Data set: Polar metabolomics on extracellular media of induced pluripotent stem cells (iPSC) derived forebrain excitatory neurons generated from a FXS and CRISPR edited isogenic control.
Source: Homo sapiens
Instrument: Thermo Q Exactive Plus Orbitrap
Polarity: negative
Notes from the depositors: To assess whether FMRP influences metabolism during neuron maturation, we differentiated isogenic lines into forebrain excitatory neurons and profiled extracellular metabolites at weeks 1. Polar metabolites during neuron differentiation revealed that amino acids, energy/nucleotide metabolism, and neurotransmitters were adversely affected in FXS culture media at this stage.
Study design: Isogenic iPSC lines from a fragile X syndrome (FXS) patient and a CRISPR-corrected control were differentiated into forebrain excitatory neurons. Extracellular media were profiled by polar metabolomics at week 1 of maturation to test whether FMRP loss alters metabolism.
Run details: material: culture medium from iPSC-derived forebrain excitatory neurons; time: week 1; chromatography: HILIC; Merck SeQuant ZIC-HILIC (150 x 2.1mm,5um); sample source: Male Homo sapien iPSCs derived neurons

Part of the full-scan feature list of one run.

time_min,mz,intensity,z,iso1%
8.42,228.990,6.5e4,-,-
8.42,207.036,6.4e4,-,-
8.42,535.152,5.6e4,-,-
8.42,443.140,3.3e4,1,20
8.42,311.110,3.1e4,-,-
8.45,308.098,1.4e5,-,-
8.45,168.081,3.1e4,-,-
8.45,529.159,3.6e4,-,-
8.47,377.086,1.2e5,1,14
8.47,608.205,4.8e4,-,-
8.47,293.099,4.4e4,-,-
8.47,196.072,3.0e4,-,-
8.48,285.082,3.1e4,-,-
8.50,227.992,1.7e5,-,-
8.50,114.018,1.3e5,-,-
8.50,367.047,5.7e4,-,-
8.50,288.070,3.1e4,-,-
8.50,363.091,6.5e4,1,13
8.50,460.168,5.0e4,1,15
8.52,212.067,6.1e4,-,-
8.52,295.102,5.6e4,-,-
8.52,220.084,3.8e4,-,-
8.52,94.992,2.9e4,-,-
8.54,149.054,3.4e4,-,-
8.54,240.871,3.1e4,-,-
8.57,210.019,4.5e4,-,-
8.57,265.083,4.4e4,-,-
8.57,90.932,4.3e4,-,-
8.57,122.966,3.3e4,-,-
8.59,272.086,9.2e4,-,-
8.59,78.966,3.6e4,-,-
8.59,141.066,3.6e4,-,-
8.59,156.942,3.5e4,-,-
8.60,258.071,5.9e4,1,10
8.62,94.003,9.4e4,-,-
8.62,117.020,9.3e4,-,-
8.62,135.030,8.3e4,-,-
8.62,199.073,7.7e4,-,-
8.62,143.035,7.2e4,-,-
8.62,140.045,6.4e4,-,-
8.62,165.077,6.2e4,-,-
8.62,203.057,6.1e4,-,-
8.62,177.041,5.4e4,-,-
8.62,79.029,5.1e4,-,-
8.62,188.093,5.1e4,-,-
8.62,170.046,4.9e4,-,-
8.62,212.057,4.9e4,-,-
8.62,172.051,4.8e4,-,-
8.62,149.035,4.6e4,-,-
8.62,189.041,4.4e4,-,-
8.62,108.032,4.2e4,-,-
8.62,118.003,4.2e4,-,-
8.62,227.104,4.1e4,-,-
8.62,147.055,4.1e4,-,-
8.62,207.088,3.9e4,-,-
8.62,197.083,3.8e4,-,-
8.62,181.071,3.8e4,-,-
8.62,137.046,3.7e4,-,-
8.62,201.089,3.7e4,-,-
8.62,219.088,3.7e4,-,-
8.62,115.050,3.6e4,-,-
8.62,187.081,3.3e4,-,-
8.62,95.060,3.2e4,-,-
8.62,231.100,3.0e4,-,-
8.62,192.077,2.9e4,-,-
8.62,126.030,2.8e4,-,-
8.64,154.054,6.1e4,-,-
8.64,98.035,4.6e4,-,-
8.64,190.062,3.7e4,-,-
8.66,245.075,9.0e4,1,6
8.66,200.173,3.0e4,-,-
8.69,154.068,8.1e4,-,-
8.69,284.099,7.8e4,-,-
8.69,303.069,4.9e4,-,-
8.69,215.093,3.5e4,-,-
8.69,297.052,3.5e4,-,-
8.69,132.039,3.3e4,-,-
8.69,187.098,3.1e4,-,-
8.71,146.054,8.8e4,-,-
8.71,193.072,7.5e4,-,-
8.71,76.003,7.1e4,-,-
8.71,212.057,4.0e4,-,-
8.71,158.054,3.5e4,-,-
8.71,227.068,3.4e4,-,-
8.71,186.041,3.4e4,-,-
8.71,218.104,3.2e4,-,-
8.71,172.070,3.2e4,-,-
8.71,112.050,3.0e4,-,-
8.71,147.055,2.9e4,-,-
8.72,374.049,4.4e4,-,-
8.72,358.072,4.1e4,1,13
8.74,315.025,9.3e4,-,-
8.74,247.025,7.7e4,-,-
8.74,154.055,7.6e4,-,-
8.74,358.085,5.2e4,-,-
8.74,166.009,4.8e4,-,-
8.74,115.029,4.0e4,-,-
8.74,153.030,4.0e4,-,-
8.74,104.068,4.0e4,-,-
8.74,104.039,3.8e4,-,-
